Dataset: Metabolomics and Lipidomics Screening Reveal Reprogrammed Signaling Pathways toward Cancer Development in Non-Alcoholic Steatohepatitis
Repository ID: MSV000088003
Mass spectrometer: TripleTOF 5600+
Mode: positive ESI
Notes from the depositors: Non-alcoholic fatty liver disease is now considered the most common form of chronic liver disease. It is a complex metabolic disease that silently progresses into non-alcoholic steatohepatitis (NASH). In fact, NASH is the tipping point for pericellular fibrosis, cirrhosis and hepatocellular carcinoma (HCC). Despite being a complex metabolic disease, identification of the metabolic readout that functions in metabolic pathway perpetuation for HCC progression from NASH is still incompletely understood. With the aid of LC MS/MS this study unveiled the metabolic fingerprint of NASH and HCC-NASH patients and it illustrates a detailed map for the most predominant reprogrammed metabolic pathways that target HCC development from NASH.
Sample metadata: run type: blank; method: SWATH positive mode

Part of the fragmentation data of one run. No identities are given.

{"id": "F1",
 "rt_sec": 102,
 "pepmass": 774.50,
 "peakList": [[112.8970, 22], [281.0446, 23], [334.6912, 27], [336.6969, 9], [340.6888, 13], [341.0181, 11], [355.0767, 10], [394.7167, 9], [415.0277, 18], [484.5420, 10], [622.5239, 11], [692.3260, 9], [758.2166, 85], [758.6418, 9], [759.2180, 100], [760.2307, 84], [761.2242, 67], [762.2091, 9]]}

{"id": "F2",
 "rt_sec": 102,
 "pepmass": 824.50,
 "peakList": [[112.8937, 86], [114.8895, 27], [221.0786, 100], [281.0559, 61], [336.6988, 72], [355.0643, 63], [429.0845, 69], [430.0944, 46], [444.6967, 47], [484.5544, 61], [533.7887, 26], [544.5184, 52], [558.4877, 26], [688.3997, 44], [756.8729, 61], [774.3520, 46], [819.1793, 48], [822.5498, 32]]}

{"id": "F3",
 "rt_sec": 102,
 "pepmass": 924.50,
 "peakList": [[112.8954, 13], [221.0842, 6], [488.5731, 6], [706.3721, 8], [784.3003, 18], [788.2830, 10], [812.2858, 8], [842.2913, 6], [846.2677, 8], [906.2125, 7], [906.2682, 10], [907.2640, 10], [908.2668, 11], [909.1992, 13], [912.3574, 9], [922.0042, 100], [922.0637, 8], [922.3453, 7]]}

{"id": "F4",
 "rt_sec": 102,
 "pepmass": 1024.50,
 "peakList": [[114.8936, 11], [262.7601, 4], [334.6931, 18], [336.7088, 5], [484.5575, 17], [560.5150, 36], [634.4092, 6], [714.3822, 13], [937.1978, 15], [1008.0910, 72], [1012.1163, 8], [1013.1050, 8], [1014.1437, 100], [1019.1060, 16]]}

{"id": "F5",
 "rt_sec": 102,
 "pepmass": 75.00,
 "peakList": [[55.0547, 4], [59.0596, 62], [59.8609, 4], [60.0443, 100], [61.0472, 20]]}

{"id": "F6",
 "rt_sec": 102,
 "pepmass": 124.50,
 "peakList": [[55.0548, 8], [58.0657, 11], [59.0510, 26], [60.0445, 100], [65.0392, 8], [67.0544, 6], [69.0708, 6], [72.0799, 5], [73.0653, 9], [77.0407, 8], [79.0538, 6], [81.0683, 8], [91.0535, 11], [107.0788, 4], [117.0723, 5], [118.0859, 27], [119.0879, 6], [121.0284, 10]]}

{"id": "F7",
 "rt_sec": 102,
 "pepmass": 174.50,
 "peakList": [[55.0539, 47], [59.0505, 64], [65.0395, 33], [67.0535, 29], [69.0687, 29], [73.0646, 25], [77.0378, 38], [81.0690, 41], [84.9593, 31], [91.0532, 53], [93.0664, 29], [115.0528, 29], [118.0853, 100], [128.0615, 31], [149.0213, 96], [153.1260, 29], [163.0384, 52], [170.0933, 34]]}

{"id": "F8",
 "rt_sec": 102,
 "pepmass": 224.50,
 "peakList": [[57.0694, 17], [69.0688, 29], [91.0524, 18], [111.1150, 14], [119.0835, 19], [129.0660, 23], [135.1167, 14], [145.0987, 19], [149.0216, 74], [159.0642, 17], [169.0825, 15], [177.1287, 16], [203.1425, 17], [205.1575, 100], [206.1624, 18], [207.1657, 14], [219.1723, 28], [220.1819, 35]]}

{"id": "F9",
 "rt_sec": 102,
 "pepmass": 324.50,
 "peakList": [[59.0610, 100], [111.1223, 37], [112.8963, 51], [114.8962, 42], [117.0679, 42], [189.1267, 52], [197.9311, 79], [199.1707, 61], [262.7629, 40], [265.1794, 44], [282.8428, 36], [283.2016, 43], [299.2622, 37], [306.0941, 37], [307.2614, 40], [311.3000, 51], [312.1976, 38], [313.2238, 59]]}

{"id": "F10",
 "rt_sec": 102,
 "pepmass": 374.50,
 "peakList": [[73.0470, 17], [147.0650, 4], [149.0240, 19], [199.9241, 5], [250.9657, 10], [265.0159, 3], [267.0005, 57], [268.0016, 17], [268.9986, 13], [281.0521, 12], [285.0118, 5], [355.0721, 100], [356.0725, 57], [357.0674, 37], [358.0668, 12], [371.1020, 55], [371.3177, 4], [372.1024, 23]]}

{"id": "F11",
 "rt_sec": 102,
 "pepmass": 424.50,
 "peakList": [[147.0659, 24], [149.0216, 21], [185.1158, 21], [207.0314, 34], [221.0851, 48], [222.0886, 20], [279.1570, 26], [281.0507, 26], [283.0585, 17], [295.1017, 100], [296.1003, 23], [297.0914, 34], [341.0202, 51], [369.1191, 20], [385.1524, 40], [386.1515, 21], [407.3670, 34], [419.3191, 18]]}

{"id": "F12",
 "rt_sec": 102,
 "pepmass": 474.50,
 "peakList": [[73.0453, 28], [147.0640, 36], [149.0497, 17], [207.0314, 33], [221.0827, 41], [281.0532, 35], [324.9851, 24], [341.0148, 75], [342.0146, 25], [343.0099, 20], [369.1180, 22], [429.0884, 37], [431.0788, 18], [445.1183, 100], [446.1191, 63], [447.1198, 31], [459.1629, 25], [462.1406, 30]]}
